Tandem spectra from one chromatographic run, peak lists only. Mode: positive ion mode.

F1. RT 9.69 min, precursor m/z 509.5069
[189.1662:11.82] [226.2184:10.47] [253.2581:17.23] [254.1867:10.81] [254.2476:82.74] [263.2562:11.14] [282.2794:100.00] [283.2758:13.51] [299.3156:15.53] [310.3104:9.80] [360.3034:9.80] [486.8203:10.14] [507.5728:11.48] [509.5110:71.63]

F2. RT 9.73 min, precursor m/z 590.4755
[171.1453:7.96] [176.1314:7.71] [237.2187:7.46] [310.3121:19.40] [368.7130:7.46] [505.3382:8.46] [535.2318:7.71] [535.4594:8.21] [587.4240:19.15] [587.5583:34.08] [588.3925:12.44] [588.5557:13.18] [588.8930:9.95] [590.4742:100.00]

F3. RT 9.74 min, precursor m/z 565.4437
[81.0286:3.33] [263.2429:2.74] [266.2857:2.58] [282.2862:6.17] [283.2838:3.44] [284.2903:2.95] [310.3164:10.79] [326.2779:3.27] [546.5368:4.29] [562.3217:4.83] [563.3323:3.38] [563.3732:6.39] [563.5062:3.76] [565.4427:100.00]

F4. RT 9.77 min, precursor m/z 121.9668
[95.0556:1.63] [103.9538:5.38] [108.9464:1.96] [121.9668:100.00]

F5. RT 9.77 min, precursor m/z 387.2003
[216.9670:5.10] [223.1504:4.64] [283.1515:7.11] [301.1939:4.17] [331.1295:3.56] [341.2107:5.10] [342.1927:3.40] [358.6951:4.79] [385.2074:3.40] [385.2566:26.73] [385.2885:13.76] [385.3507:3.09] [385.3837:5.56] [387.1997:100.00]

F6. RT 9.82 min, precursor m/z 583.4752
[87.0477:6.58] [195.1764:6.84] [230.9997:6.58] [268.2636:6.84] [303.2329:10.27] [305.2263:6.32] [409.8502:6.84] [521.3160:7.89] [565.5359:9.74] [580.3692:12.10] [581.2786:16.05] [581.4464:11.58] [581.5049:6.58] [583.4685:100.00]

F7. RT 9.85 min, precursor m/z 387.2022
[83.0504:7.35] [125.0173:6.40] [171.0157:6.87] [280.3073:5.92] [285.0115:4.74] [341.1849:4.74] [341.2220:4.74] [342.7609:4.03] [358.2055:5.21] [385.2549:54.49] [387.2016:100.00]

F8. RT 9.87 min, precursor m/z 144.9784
[103.9562:1.13] [121.9668:100.00] [123.9644:3.62] [131.9625:34.50]

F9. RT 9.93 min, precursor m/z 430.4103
[87.0436:47.93] [121.1014:56.22] [147.1176:45.81] [158.9685:39.59] [165.0898:89.59] [194.1588:83.32] [247.2438:56.22] [263.2040:47.93] [287.2833:35.41] [337.0870:64.56] [339.1492:50.00] [397.3790:33.32] [428.3007:100.00] [428.8596:56.22]

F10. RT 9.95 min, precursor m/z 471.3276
[81.0703:5.90] [99.1147:6.11] [256.2552:5.26] [334.9675:5.26] [412.4224:5.69] [430.3915:7.58] [468.2672:4.84] [468.3733:7.16] [468.4116:6.32] [468.5398:8.63] [469.2654:7.37] [469.3536:4.84] [469.5432:4.63] [471.3278:100.00]

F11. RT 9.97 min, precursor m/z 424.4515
[85.1004:2.24] [195.1286:2.49] [200.2006:7.88] [256.2676:5.06] [257.2653:2.82] [284.3027:2.74] [305.3265:2.65] [327.3554:2.32] [355.2530:2.82] [368.3510:2.98] [394.7682:3.07] [422.2309:2.57] [422.2715:3.98] [424.4501:100.00]

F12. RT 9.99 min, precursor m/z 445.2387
[183.0715:11.68] [232.2045:5.69] [253.0607:11.38] [309.0887:5.99] [341.1920:14.07] [355.2351:5.99] [358.3549:9.28] [374.7419:11.38] [399.1985:8.39] [399.2379:10.78] [442.3656:12.57] [443.3029:45.51] [443.3345:34.74] [445.2392:100.00]

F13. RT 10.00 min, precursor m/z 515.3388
[82.9446:43.06] [146.0881:36.12] [213.0673:34.74] [256.2550:31.94] [283.2621:100.00] [286.2791:56.94] [421.2001:30.55] [469.2999:33.35] [470.3589:37.51] [512.4924:55.55] [512.8129:33.35] [513.3260:44.45] [513.4056:54.16] [513.4971:37.51]

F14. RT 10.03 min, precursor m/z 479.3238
[101.0953:6.95] [168.1353:6.65] [222.9745:6.65] [249.8976:9.06] [271.2578:8.46] [272.9870:6.95] [311.1469:9.97] [419.2420:9.06] [419.9708:7.25] [433.2534:9.97] [435.3591:6.65] [439.3129:7.86] [449.3521:10.57] [479.3257:100.00]

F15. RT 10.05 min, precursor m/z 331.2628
[81.0731:6.21] [87.9801:9.01] [105.0714:7.45] [131.0843:9.01] [192.0940:9.01] [200.0428:9.63] [203.1798:8.39] [207.1210:5.28] [246.9625:6.52] [249.1407:6.21] [286.2198:8.70] [290.8376:8.70] [329.1570:100.00]

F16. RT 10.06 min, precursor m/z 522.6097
[201.1710:17.91] [204.1375:24.63] [242.2866:22.39] [245.2240:18.66] [250.1070:20.15] [282.2747:18.66] [299.8201:19.40] [343.2737:20.90] [404.4135:20.15] [462.3079:31.34] [479.3254:100.00] [480.3298:59.70] [519.2617:23.88] [520.5854:99.21]

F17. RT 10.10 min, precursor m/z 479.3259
[98.9834:16.02] [177.1185:13.73] [265.0462:5.49] [267.1798:11.67] [296.2605:5.72] [311.1369:8.47] [312.1396:4.81] [344.9344:5.95] [364.1461:4.58] [366.9478:8.01] [421.2397:4.58] [461.1447:6.63] [477.3380:5.49] [479.3222:100.00]

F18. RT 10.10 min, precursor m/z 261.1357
[90.9759:9.67] [136.0806:5.09] [190.1614:6.87] [206.1166:5.60] [215.8903:7.12] [243.8821:5.60] [261.1330:100.00]

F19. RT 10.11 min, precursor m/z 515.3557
[90.9797:7.69] [163.0372:4.56] [172.0189:3.99] [190.9105:3.70] [221.1478:4.70] [245.0092:4.13] [283.2640:4.56] [344.9046:4.27] [381.1813:4.56] [390.9614:4.13] [431.2347:3.99] [469.3380:6.12] [513.3375:10.25] [515.3527:100.00]

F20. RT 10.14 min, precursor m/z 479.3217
[98.9881:10.30] [106.9566:10.91] [124.9359:18.18] [217.1070:7.88] [311.1392:13.02] [336.9856:8.48] [431.3535:4.85] [432.3270:5.45] [434.9973:9.70] [475.5143:5.76] [477.2894:5.76] [479.3253:100.00]

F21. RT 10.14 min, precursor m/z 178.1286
[91.0567:100.00] [119.0499:75.02] [136.0771:60.43] [171.9441:41.66]

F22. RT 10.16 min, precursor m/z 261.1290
[90.9731:3.93] [160.0946:5.50] [161.0921:3.54] [261.1295:100.00]

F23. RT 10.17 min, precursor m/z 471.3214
[81.0695:32.91] [133.0798:28.95] [192.1416:26.32] [203.0275:30.28] [283.1761:46.07] [332.1558:31.58] [335.0868:30.28] [351.1140:100.00] [468.5499:64.49] [469.0070:31.58] [469.2468:34.21] [469.3046:30.28] [469.3326:30.28] [469.4076:48.70]

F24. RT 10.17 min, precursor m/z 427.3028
[90.9760:4.24] [151.0721:3.68] [165.0937:13.81] [186.0878:4.42] [196.1244:4.97] [203.1061:3.68] [247.2219:7.92] [256.2626:4.24] [274.1436:3.87] [311.2848:4.79] [317.1046:4.97] [425.2056:4.05] [425.2863:8.11] [427.3026:100.00]

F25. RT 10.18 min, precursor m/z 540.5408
[87.0503:13.96] [216.9182:12.66] [256.2641:30.20] [257.2630:11.69] [266.2858:25.98] [282.2800:17.53] [284.2955:33.76] [302.3163:11.69] [396.3244:10.71] [522.5262:99.37] [523.5269:14.28] [537.5305:20.46] [538.5370:18.84] [540.5414:100.00]

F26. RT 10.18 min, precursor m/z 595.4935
[89.0581:16.94] [145.0868:6.84] [284.2650:7.17] [310.3045:10.75] [355.8006:9.12] [367.1766:11.08] [367.2875:7.17] [428.9950:6.84] [504.7929:10.75] [524.0965:7.17] [542.0561:7.49] [553.4161:6.51] [593.4631:7.17] [595.4967:100.00]

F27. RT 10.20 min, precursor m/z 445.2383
[139.0746:4.98] [291.9725:5.98] [367.2456:4.58] [387.2156:4.98] [389.1747:4.18] [399.2041:6.97] [399.2331:8.76] [400.2376:4.58] [406.9650:4.78] [418.1829:4.98] [443.2985:25.29] [443.3419:41.63] [443.4066:5.78] [445.2394:100.00]

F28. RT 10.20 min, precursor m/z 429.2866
[156.9833:3.18] [169.9766:7.49] [177.0142:3.74] [177.0356:5.24] [189.1334:5.43] [190.8998:5.99] [226.9451:4.31] [260.2681:6.74] [280.0097:5.06] [303.2259:3.74] [311.2893:4.12] [381.8224:4.31] [427.3023:100.00] [429.2819:49.24]

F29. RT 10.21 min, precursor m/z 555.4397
[81.0290:6.21] [203.1308:8.10] [249.9883:6.97] [273.1573:6.21] [273.1805:12.81] [297.2973:9.04] [327.2269:28.05] [350.1906:6.03] [494.5726:10.17] [543.0490:6.97] [553.2687:6.78] [553.3601:19.96] [553.8488:22.22] [555.4356:100.00]

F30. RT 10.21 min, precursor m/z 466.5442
[80.9530:68.00] [85.1031:100.00] [90.9773:48.00] [149.1395:69.97] [189.1693:65.97] [222.9715:44.00] [250.2017:48.00] [251.1112:54.00] [271.3281:65.97] [320.1460:58.00] [408.3552:46.00] [409.1785:50.00] [462.6971:54.00] [464.3092:58.00]

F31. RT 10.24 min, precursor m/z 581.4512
[81.0690:7.89] [93.0674:7.89] [116.0725:8.17] [133.1550:10.14] [190.9014:9.58] [266.2697:9.01] [299.2002:25.34] [300.2010:17.47] [319.1359:8.73] [327.2319:58.30] [328.2220:8.17] [515.3168:8.17] [579.4772:22.81] [581.4479:100.00]

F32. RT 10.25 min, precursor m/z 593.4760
[231.0594:2.24] [259.0992:2.40] [312.3293:2.16] [325.1315:2.48] [327.3315:2.00] [480.3434:3.61] [504.3503:2.00] [555.4308:2.16] [590.4052:2.16] [590.4459:3.52] [591.3760:7.61] [591.4925:3.20] [591.8706:2.48] [593.4755:100.00]

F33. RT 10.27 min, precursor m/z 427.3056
[90.9771:6.90] [95.0879:9.41] [133.0853:10.03] [185.1912:5.02] [217.1485:7.84] [311.2944:12.54] [405.2827:6.27] [411.3690:6.59] [425.2825:5.96] [427.3034:100.00]

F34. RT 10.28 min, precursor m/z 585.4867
[89.0586:3.48] [177.1146:3.04] [222.9993:3.04] [245.9855:4.13] [263.2360:3.48] [303.2307:6.51] [305.2470:6.19] [516.7880:3.69] [559.3643:4.78] [560.3607:3.58] [582.3677:10.64] [582.8669:6.51] [583.3705:7.28] [585.4832:100.00]

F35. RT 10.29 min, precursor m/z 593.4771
[173.1208:3.96] [227.0313:7.25] [255.2348:4.61] [312.2958:3.96] [451.0083:4.12] [534.3110:4.12] [545.2879:4.45] [549.4696:4.78] [590.3180:5.76] [590.3792:4.78] [590.4302:5.76] [591.3882:4.45] [591.4230:6.59] [593.4742:100.00]

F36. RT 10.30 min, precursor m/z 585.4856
[98.1099:1.22] [161.0906:1.56] [201.1704:1.75] [303.2233:2.10] [305.2418:1.27] [320.1597:1.66] [425.0012:1.75] [582.2936:1.46] [582.3652:4.82] [582.4496:1.41] [582.8721:5.21] [583.3760:5.21] [583.9189:1.17] [585.4831:100.00]

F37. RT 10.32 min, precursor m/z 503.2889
[87.0415:2.60] [93.0719:4.79] [242.9329:4.10] [311.1969:2.46] [399.2293:5.06] [413.0892:4.79] [421.2224:3.56] [457.2763:11.49] [458.2738:4.24] [500.4824:3.56] [501.3395:11.08] [501.3642:9.99] [501.4620:3.01] [503.2824:100.00]

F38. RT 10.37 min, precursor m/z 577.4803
[82.0331:5.06] [171.1359:4.88] [177.1679:5.79] [193.1595:4.88] [205.0854:5.61] [242.2838:4.52] [438.8623:5.24] [494.2375:5.79] [521.0740:6.87] [547.3183:4.88] [574.3323:6.33] [575.4087:28.39] [575.4717:15.01] [577.4805:100.00]

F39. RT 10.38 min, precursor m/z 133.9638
[122.9722:4.15] [123.9652:100.00] [133.9624:21.89]

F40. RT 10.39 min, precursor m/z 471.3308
[90.9784:3.71] [97.1042:3.10] [229.2032:2.94] [241.2077:3.41] [283.1847:3.56] [381.8192:5.11] [404.9450:2.94] [424.3504:4.33] [425.1349:2.79] [468.4209:4.03] [468.5182:3.41] [469.3383:4.33] [469.5264:3.56] [471.3313:100.00]

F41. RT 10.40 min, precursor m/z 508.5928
[89.0620:51.64] [115.9603:64.99] [270.3155:28.34] [273.1823:46.66] [283.1679:30.00] [284.3269:34.99] [332.9701:30.00] [422.3793:50.00] [441.3155:45.00] [444.7610:46.66] [465.3921:33.34] [505.3398:100.00] [506.3479:28.34] [506.5886:36.65]

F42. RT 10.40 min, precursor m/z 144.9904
[121.9667:100.00] [122.9705:1.10] [123.9650:1.60] [131.9622:35.30] [132.9622:1.01]

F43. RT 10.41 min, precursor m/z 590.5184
[95.0831:18.41] [123.1185:13.96] [139.1080:11.74] [159.1226:12.06] [306.2823:14.92] [307.2654:100.00] [308.2639:23.49] [310.3150:15.23] [587.4053:20.95] [587.4442:13.65] [587.5385:28.56] [588.3923:26.66] [588.4915:15.23] [588.8708:17.46]

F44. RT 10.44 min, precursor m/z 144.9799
[103.9567:1.23] [121.9664:100.00] [123.9644:1.84] [131.9622:37.35] [144.9822:34.62]

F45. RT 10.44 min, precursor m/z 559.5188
[87.0457:8.83] [95.0835:5.44] [111.1201:4.60] [167.1515:7.86] [186.1307:4.47] [245.2336:4.84] [263.2442:6.89] [455.3340:4.35] [491.0445:4.23] [493.0554:4.11] [515.3246:8.34] [557.3691:10.03] [557.4464:4.84] [559.5150:100.00]

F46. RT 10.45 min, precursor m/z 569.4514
[112.0516:15.41] [132.0606:10.00] [139.1102:7.57] [158.9611:8.11] [239.1366:7.57] [287.1951:56.74] [288.2033:21.35] [321.2323:7.30] [327.2278:37.04] [328.2333:17.30] [523.6064:7.30] [553.4400:8.65] [567.4750:11.62] [569.4517:100.00]

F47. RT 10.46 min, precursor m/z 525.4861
[78.0428:4.57] [97.1020:10.90] [135.1178:4.57] [139.1152:5.60] [149.0249:4.42] [167.1449:4.71] [243.2265:7.07] [265.2486:10.60] [316.9789:3.98] [522.4880:4.27] [522.5367:5.60] [522.5990:100.00] [523.2476:4.27] [523.6054:50.83]

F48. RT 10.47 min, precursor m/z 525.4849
[99.1170:5.68] [133.1039:5.05] [136.1246:5.05] [179.1577:5.68] [197.1883:5.36] [243.2313:11.36] [265.2501:7.42] [270.3234:5.36] [283.2491:4.73] [401.0090:4.42] [509.4260:5.05] [522.5970:100.00] [523.2847:5.83] [523.6039:63.09]

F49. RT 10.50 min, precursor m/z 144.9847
[103.9568:1.30] [121.9666:100.00] [122.9695:1.77] [123.9643:1.74] [131.9624:36.13] [133.9606:1.32] [144.9829:27.08]

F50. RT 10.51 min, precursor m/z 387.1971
[202.1056:7.10] [216.9208:4.88] [273.1863:3.55] [341.1947:5.32] [362.1407:4.21] [385.2859:23.73] [387.1990:100.00]

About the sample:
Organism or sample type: Homo sapiens
Mass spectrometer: maXis
Study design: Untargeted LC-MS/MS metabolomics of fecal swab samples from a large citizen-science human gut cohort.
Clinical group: healthy
Extract: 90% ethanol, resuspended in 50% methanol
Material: feces
Study: AmericanGut3K dataset
Repository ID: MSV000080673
